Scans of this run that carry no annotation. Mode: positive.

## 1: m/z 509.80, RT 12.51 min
BEGIN PEAKS
175.122(15)
177.029(11)
191.116(13)
206.903(20)
215.040(19)
217.119(17)
221.144(56)
242.943(78)
249.963(84)
270.302(15)
273.311(10)
301.365(22)
326.959(17)
350.281(25)
353.137(12)
402.405(39)
406.096(52)
410.706(24)
425.102(93)
436.829(31)
449.256(57)
451.126(52)
460.259(25)
473.034(12)
488.971(10)
491.173(57)
491.830(49)
492.539(100)
501.198(92)
END PEAKS

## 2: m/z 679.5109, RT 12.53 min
BEGIN PEAKS
209.169(7)
210.200(2)
228.104(1)
336.278(6)
435.373(14)
436.373(4)
452.532(5)
453.349(4)
471.340(2)
551.302(2)
552.549(1)
562.021(1)
562.584(2)
569.652(3)
643.039(1)
661.487(100)
662.461(2)
END PEAKS

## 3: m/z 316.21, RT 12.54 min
BEGIN PEAKS
131.046(19)
135.159(4)
149.077(3)
152.954(3)
170.877(36)
172.870(2)
180.051(1)
185.012(4)
190.956(2)
192.951(3)
203.031(3)
209.210(2)
210.869(52)
227.145(11)
235.195(2)
240.181(3)
242.289(12)
253.068(10)
254.218(5)
262.250(1)
263.143(50)
271.330(3)
271.867(4)
275.011(15)
275.964(7)
280.139(2)
281.011(100)
286.306(6)
297.754(14)
298.305(7)
299.210(1)
306.693(10)
END PEAKS

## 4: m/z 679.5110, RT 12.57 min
BEGIN PEAKS
210.258(1)
336.029(5)
337.284(2)
365.958(2)
417.501(2)
435.348(20)
436.369(8)
452.209(2)
453.299(6)
454.364(3)
471.251(3)
501.697(2)
503.160(1)
551.575(1)
562.887(1)
564.650(2)
570.847(1)
583.030(1)
636.036(1)
644.163(2)
661.451(100)
662.553(48)
END PEAKS

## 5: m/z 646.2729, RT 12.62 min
BEGIN PEAKS
386.826(29)
411.417(4)
429.210(18)
474.370(8)
498.585(30)
530.779(21)
549.114(8)
566.127(68)
573.902(65)
586.332(26)
590.731(22)
599.434(31)
608.237(58)
610.033(21)
610.664(100)
611.252(35)
END PEAKS

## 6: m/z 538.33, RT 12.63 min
BEGIN PEAKS
154.931(5)
177.057(60)
194.950(6)
198.996(43)
220.998(100)
223.265(4)
242.957(49)
243.781(7)
265.085(52)
267.240(3)
283.216(8)
286.994(19)
295.239(8)
308.968(27)
327.311(8)
327.901(5)
352.888(18)
353.420(4)
375.069(3)
397.052(3)
415.165(6)
418.741(7)
438.124(3)
439.185(6)
472.184(18)
479.450(3)
494.153(7)
496.288(4)
497.392(7)
502.014(7)
503.190(23)
515.925(25)
516.811(5)
519.688(34)
520.225(4)
528.713(13)
END PEAKS

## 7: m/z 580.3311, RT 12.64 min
BEGIN PEAKS
188.000(1)
254.217(20)
347.319(24)
364.167(7)
364.930(20)
366.961(11)
382.827(7)
428.771(67)
462.140(11)
463.215(4)
477.226(4)
509.499(8)
518.173(14)
520.924(14)
524.814(10)
526.079(9)
526.901(53)
533.701(7)
534.576(7)
536.167(2)
538.914(21)
543.498(7)
544.584(75)
549.093(16)
549.617(10)
557.226(14)
562.245(100)
562.882(61)
564.369(8)
569.813(12)
571.333(1)
END PEAKS

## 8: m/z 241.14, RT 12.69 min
BEGIN PEAKS
81.017(2)
90.884(3)
92.960(11)
99.064(4)
110.874(1)
114.946(1)
116.121(20)
119.133(3)
120.987(50)
128.958(2)
130.952(3)
135.154(2)
139.132(33)
149.089(13)
150.949(1)
157.122(1)
166.959(100)
169.204(1)
181.120(3)
184.993(12)
198.098(2)
199.092(2)
199.959(5)
200.982(3)
205.187(7)
218.050(3)
223.106(34)
229.056(4)
END PEAKS

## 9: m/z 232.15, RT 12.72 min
BEGIN PEAKS
88.937(18)
106.942(100)
170.040(33)
174.114(5)
190.878(4)
213.973(2)
214.971(1)
END PEAKS

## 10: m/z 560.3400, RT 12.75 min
BEGIN PEAKS
177.017(82)
199.059(68)
220.044(13)
221.056(89)
236.226(7)
243.046(100)
265.014(37)
286.968(26)
293.184(6)
308.241(7)
308.994(10)
352.777(30)
353.298(23)
370.405(4)
371.283(9)
375.176(8)
397.048(19)
415.365(27)
441.490(11)
461.072(4)
463.244(7)
472.333(9)
485.104(28)
500.506(4)
503.210(20)
507.131(11)
516.165(57)
524.872(5)
527.333(4)
535.846(10)
538.020(30)
538.703(29)
541.475(8)
542.138(12)
543.890(17)
550.660(27)
END PEAKS

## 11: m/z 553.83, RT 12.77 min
BEGIN PEAKS
177.019(36)
190.996(34)
221.029(39)
235.172(22)
243.051(23)
251.139(42)
251.759(15)
265.188(42)
270.219(19)
282.969(16)
295.684(45)
314.000(38)
358.175(32)
385.197(17)
409.988(16)
417.358(54)
454.742(21)
463.399(26)
470.730(45)
487.758(18)
491.691(25)
494.470(27)
507.260(18)
509.787(100)
520.186(21)
522.108(26)
531.722(19)
532.893(19)
534.755(18)
545.148(64)
END PEAKS

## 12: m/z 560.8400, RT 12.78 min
BEGIN PEAKS
177.018(33)
195.076(5)
196.206(5)
198.982(61)
221.008(100)
243.175(39)
265.022(55)
266.934(5)
286.869(6)
308.819(12)
327.142(9)
331.021(11)
352.995(11)
396.238(9)
397.087(11)
450.276(7)
450.906(6)
462.724(6)
463.290(5)
472.388(7)
485.410(11)
486.157(5)
494.133(8)
500.971(5)
516.346(54)
516.936(5)
529.184(12)
531.481(7)
538.313(38)
542.345(12)
542.891(9)
543.415(14)
END PEAKS

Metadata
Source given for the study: sea water
Instrument: TSQ Vantage (Thermo Scientific)
Material: surface seawater
Setting: coastal bay, surface water
Method: reverse phase LC, TSQ Vantage SRM, ESI
Title: MetaboLights MTBLS293 - GNPS Metabolites from surface seawater collected in Narragansett Bay
